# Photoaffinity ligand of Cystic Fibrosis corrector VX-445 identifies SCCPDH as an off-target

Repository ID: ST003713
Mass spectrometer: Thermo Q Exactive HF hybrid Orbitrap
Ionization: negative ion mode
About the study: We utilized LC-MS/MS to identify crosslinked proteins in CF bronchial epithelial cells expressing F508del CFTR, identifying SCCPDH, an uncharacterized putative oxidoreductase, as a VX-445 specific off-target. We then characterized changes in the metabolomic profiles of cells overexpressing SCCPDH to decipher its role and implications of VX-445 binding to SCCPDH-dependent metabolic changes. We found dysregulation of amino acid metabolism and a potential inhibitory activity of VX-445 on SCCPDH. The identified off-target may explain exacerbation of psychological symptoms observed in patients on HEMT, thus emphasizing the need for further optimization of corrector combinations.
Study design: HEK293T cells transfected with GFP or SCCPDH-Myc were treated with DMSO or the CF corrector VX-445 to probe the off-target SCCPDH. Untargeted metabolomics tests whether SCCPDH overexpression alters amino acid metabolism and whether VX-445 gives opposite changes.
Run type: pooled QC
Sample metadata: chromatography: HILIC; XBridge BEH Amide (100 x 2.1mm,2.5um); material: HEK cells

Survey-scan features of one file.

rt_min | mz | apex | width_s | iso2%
0.02 | 230.766 | 1.9e5 | 1 | -
0.02 | 224.909 | 9.0e4 | 2 | -
0.02 | 223.798 | 8.6e4 | 2 | -
0.02 | 236.759 | 8.1e4 | 1 | -
0.02 | 159.886 | 7.6e4 | 2 | -
0.02 | 221.800 | 5.7e4 | 2 | -
0.02 | 161.884 | 4.1e4 | 2 | -
0.02 | 108.935 | 3.9e4 | 3 | -
0.02 | 307.856 | 6.8e4 | 3 | -
0.03 | 353.849 | 1.0e5 | 3 | -
0.03 | 207.918 | 1.4e5 | 4 | -
0.03 | 335.862 | 9.0e4 | 3 | -
0.03 | 476.776 | 5.6e4 | 5 | -
0.03 | 622.708 | 3.1e4 | 4 | -
0.03 | 324.835 | 3.1e4 | 3 | -
0.03 | 189.931 | 8.6e4 | 5 | -
0.03 | 191.932 | 8.1e4 | 4 | -
0.03 | 100.953 | 3.2e4 | 4 | -
0.04 | 308.864 | 7.7e4 | 3 | -
0.04 | 340.853 | 5.0e4 | 4 | -
0.04 | 145.941 | 5.6e4 | 4 | -
0.04 | 334.864 | 1.6e5 | 4 | -
0.04 | 628.721 | 6.8e4 | 3 | -
0.04 | 472.760 | 3.4e4 | 4 | -
0.04 | 192.932 | 2.7e4 | 4 | -
0.04 | 328.827 | 7.8e4 | 3 | -
0.05 | 484.790 | 7.4e4 | 4 | -
0.05 | 586.692 | 5.1e4 | 5 | -
0.08 | 106.041 | 1.9e5 | 1 | -
0.11 | 106.041 | 1.2e5 | 1 | -
0.14 | 106.041 | 1.4e5 | 1 | -
0.19 | 106.040 | 9.1e4 | 2 | -
0.25 | 106.041 | 1.1e5 | 1 | -
0.30 | 106.041 | 1.1e5 | 1 | -
0.31 | 106.041 | 1.7e5 | 1 | -
0.33 | 106.040 | 8.5e4 | 1 | -
0.35 | 106.041 | 1.5e5 | 1 | -
0.39 | 106.041 | 1.3e5 | 1 | -
0.46 | 83.025 | 4.3e4 | 1 | -
0.52 | 83.025 | 3.7e4 | 1 | -
0.59 | 106.040 | 1.3e5 | 0 | -
0.59 | 160.841 | 1.5e5 | 56 | -
0.63 | 162.838 | 1.5e5 | 56 | -
0.63 | 106.041 | 1.3e5 | 1 | -
0.65 | 106.041 | 1.2e5 | 1 | -
0.65 | 173.926 | 2.7e4 | 51 | -
0.69 | 106.041 | 1.9e5 | 1 | -
0.71 | 117.928 | 2.9e4 | 59 | -
0.75 | 106.041 | 1.8e5 | 1 | -
0.76 | 115.920 | 3.8e4 | 46 | -
0.81 | 106.041 | 1.1e5 | 1 | -
0.83 | 106.041 | 1.5e5 | 1 | -
0.88 | 106.041 | 1.1e5 | 1 | -
0.89 | 106.041 | 1.2e5 | 1 | -
0.91 | 106.040 | 1.8e5 | 1 | -
0.98 | 116.928 | 2.1e5 | 14 | -
1.01 | 106.040 | 2.1e5 | 1 | -
1.04 | 106.041 | 1.2e5 | 1 | -
1.07 | 106.041 | 1.1e5 | 1 | -
1.09 | 106.040 | 1.0e5 | 0 | -
1.11 | 106.041 | 1.2e5 | 1 | -
1.13 | 164.835 | 4.7e4 | 56 | -
1.14 | 116.928 | 2.0e5 | 20 | -
1.17 | 489.278 | 1.0e5 | 5 | -
1.18 | 589.063 | 6.1e4 | 4 | -
1.19 | 655.160 | 2.0e5 | 4 | 35
1.19 | 729.180 | 1.9e5 | 4 | 44
1.19 | 485.069 | 1.8e5 | 4 | 11
1.19 | 403.066 | 8.8e4 | 4 | -
1.19 | 473.283 | 7.2e4 | 5 | -
1.19 | 825.110 | 5.8e4 | 3 | -
1.19 | 603.114 | 4.0e4 | 4 | -
1.19 | 447.092 | 3.9e4 | 3 | -
1.19 | 557.108 | 3.7e4 | 4 | -
1.19 | 543.056 | 2.7e4 | 3 | -
1.20 | 433.103 | 9.6e4 | 4 | 20
1.20 | 387.097 | 8.6e4 | 4 | -
1.21 | 166.040 | 2.0e5 | 4 | -
1.21 | 581.141 | 1.9e5 | 4 | 30
1.21 | 507.121 | 1.4e5 | 4 | 22
1.21 | 493.070 | 9.1e4 | 6 | 25
1.21 | 596.228 | 8.3e4 | 5 | -
1.22 | 315.075 | 2.1e5 | 4 | -
1.22 | 521.083 | 2.1e5 | 5 | 31
1.22 | 195.999 | 1.3e5 | 3 | -
1.22 | 803.199 | 1.3e5 | 5 | 61
1.22 | 359.084 | 1.0e5 | 4 | -
1.22 | 877.218 | 8.4e4 | 4 | 78
1.22 | 421.227 | 6.0e4 | 5 | -
1.22 | 98.949 | 5.7e4 | 4 | -
1.22 | 150.008 | 5.1e4 | 5 | -
1.22 | 509.101 | 5.0e4 | 4 | -
1.22 | 582.051 | 4.7e4 | 6 | -
1.22 | 445.085 | 4.4e4 | 4 | -
1.22 | 321.211 | 3.9e4 | 4 | -
1.22 | 579.069 | 3.8e4 | 6 | -
1.22 | 74.991 | 3.6e4 | 4 | -
1.22 | 583.047 | 3.6e4 | 4 | -
1.22 | 307.195 | 3.4e4 | 3 | -
1.22 | 567.089 | 3.0e4 | 4 | -
1.22 | 553.034 | 3.0e4 | 9 | -
1.22 | 248.973 | 2.8e4 | 3 | -
1.22 | 224.027 | 1.6e5 | 10 | -
1.22 | 389.077 | 1.3e5 | 4 | -
1.22 | 435.082 | 9.7e4 | 4 | -
1.22 | 479.214 | 9.1e4 | 6 | -
1.22 | 170.027 | 7.9e4 | 5 | -
1.22 | 297.244 | 7.6e4 | 4 | -
1.22 | 581.049 | 7.6e4 | 6 | -
1.22 | 553.251 | 7.5e4 | 6 | -
1.22 | 269.212 | 5.8e4 | 4 | -
1.22 | 167.019 | 4.9e4 | 4 | -
1.22 | 250.145 | 4.4e4 | 4 | -
1.22 | 247.044 | 4.2e4 | 5 | -
1.22 | 523.061 | 4.0e4 | 6 | -
1.22 | 346.032 | 3.7e4 | 4 | -
1.22 | 463.096 | 3.6e4 | 4 | -
1.22 | 293.050 | 3.6e4 | 4 | -
1.22 | 627.287 | 3.6e4 | 4 | -
1.22 | 509.027 | 3.5e4 | 12 | -
1.22 | 539.093 | 3.5e4 | 3 | -
1.22 | 581.282 | 3.2e4 | 6 | -
1.22 | 951.236 | 3.2e4 | 4 | -
1.22 | 377.023 | 3.0e4 | 14 | -
1.22 | 288.992 | 3.0e4 | 25 | -
1.22 | 347.030 | 2.9e4 | 4 | -
1.22 | 255.233 | 2.8e4 | 4 | -
1.22 | 659.119 | 2.8e4 | 4 | -
1.24 | 225.025 | 1.2e5 | 10 | -
1.24 | 585.099 | 6.1e4 | 4 | -
1.24 | 337.206 | 5.1e4 | 4 | -
1.24 | 207.139 | 4.2e4 | 4 | -
1.24 | 655.069 | 3.4e4 | 5 | -
1.24 | 283.264 | 3.2e4 | 3 | -
1.24 | 565.287 | 2.8e4 | 5 | -
1.25 | 285.065 | 1.2e5 | 5 | -
1.25 | 271.228 | 8.9e4 | 5 | -
1.25 | 279.164 | 7.4e4 | 5 | -
1.25 | 299.259 | 6.0e4 | 5 | -
1.25 | 226.007 | 4.9e4 | 6 | -
1.25 | 155.143 | 4.5e4 | 4 | -
1.25 | 255.197 | 4.3e4 | 5 | -
1.25 | 433.030 | 3.9e4 | 12 | -
1.25 | 327.254 | 3.3e4 | 2 | -
1.25 | 353.215 | 3.1e4 | 2 | -
1.25 | 295.155 | 3.0e4 | 4 | -
1.25 | 96.960 | 2.8e4 | 2 | -
1.25 | 311.223 | 2.7e4 | 4 | -
1.25 | 294.983 | 2.7e4 | 12 | -
1.26 | 298.046 | 1.9e5 | 4 | -
1.26 | 463.219 | 1.9e5 | 6 | -
1.26 | 315.058 | 1.6e5 | 5 | -
1.26 | 417.211 | 1.5e5 | 5 | -
1.26 | 537.256 | 1.3e5 | 7 | -
1.26 | 299.043 | 1.3e5 | 5 | -
1.26 | 507.030 | 1.2e5 | 11 | -
1.26 | 309.174 | 1.2e5 | 5 | -
1.26 | 199.805 | 9.6e4 | 8 | -
1.26 | 511.080 | 9.5e4 | 5 | -
1.26 | 357.014 | 8.3e4 | 10 | -
1.26 | 361.063 | 8.1e4 | 5 | -
1.26 | 169.833 | 6.9e4 | 9 | -
1.26 | 497.027 | 6.8e4 | 7 | -
1.26 | 353.200 | 6.6e4 | 4 | -
1.26 | 257.819 | 6.6e4 | 7 | -
1.26 | 505.050 | 6.4e4 | 8 | -
1.26 | 421.030 | 5.6e4 | 7 | -
1.26 | 451.182 | 4.9e4 | 7 | -
1.26 | 611.293 | 4.8e4 | 7 | -
1.26 | 423.188 | 4.7e4 | 9 | -
1.26 | 283.192 | 4.7e4 | 5 | -
1.26 | 249.149 | 4.3e4 | 5 | -
1.26 | 465.198 | 4.3e4 | 7 | -
1.26 | 519.245 | 4.1e4 | 5 | -
1.26 | 244.985 | 3.7e4 | 13 | -
1.26 | 408.993 | 3.4e4 | 20 | -
1.26 | 495.048 | 3.2e4 | 7 | -
1.26 | 259.816 | 2.9e4 | 5 | -
1.26 | 953.235 | 2.8e4 | 4 | -
1.26 | 517.031 | 2.8e4 | 2 | -
1.27 | 195.810 | 1.6e5 | 7 | -
1.27 | 389.182 | 9.6e4 | 8 | -
1.27 | 391.161 | 9.2e4 | 6 | -
1.27 | 449.043 | 8.4e4 | 6 | 46
1.27 | 253.145 | 8.2e4 | 4 | -
1.27 | 285.207 | 7.7e4 | 5 | -
1.27 | 241.144 | 7.5e4 | 6 | -
1.27 | 255.822 | 7.0e4 | 7 | -
1.27 | 313.239 | 6.2e4 | 5 | -
1.27 | 283.080 | 5.9e4 | 5 | -
1.27 | 391.056 | 5.6e4 | 5 | -
1.27 | 451.022 | 5.5e4 | 13 | -
1.27 | 451.219 | 4.6e4 | 6 | -
1.27 | 397.226 | 4.5e4 | 3 | -
1.27 | 445.012 | 4.3e4 | 21 | -
1.27 | 454.052 | 3.7e4 | 5 | -
1.27 | 549.255 | 3.7e4 | 10 | -
1.27 | 230.987 | 3.6e4 | 13 | -
1.27 | 152.035 | 3.6e4 | 4 | -
1.27 | 322.995 | 3.5e4 | 21 | -
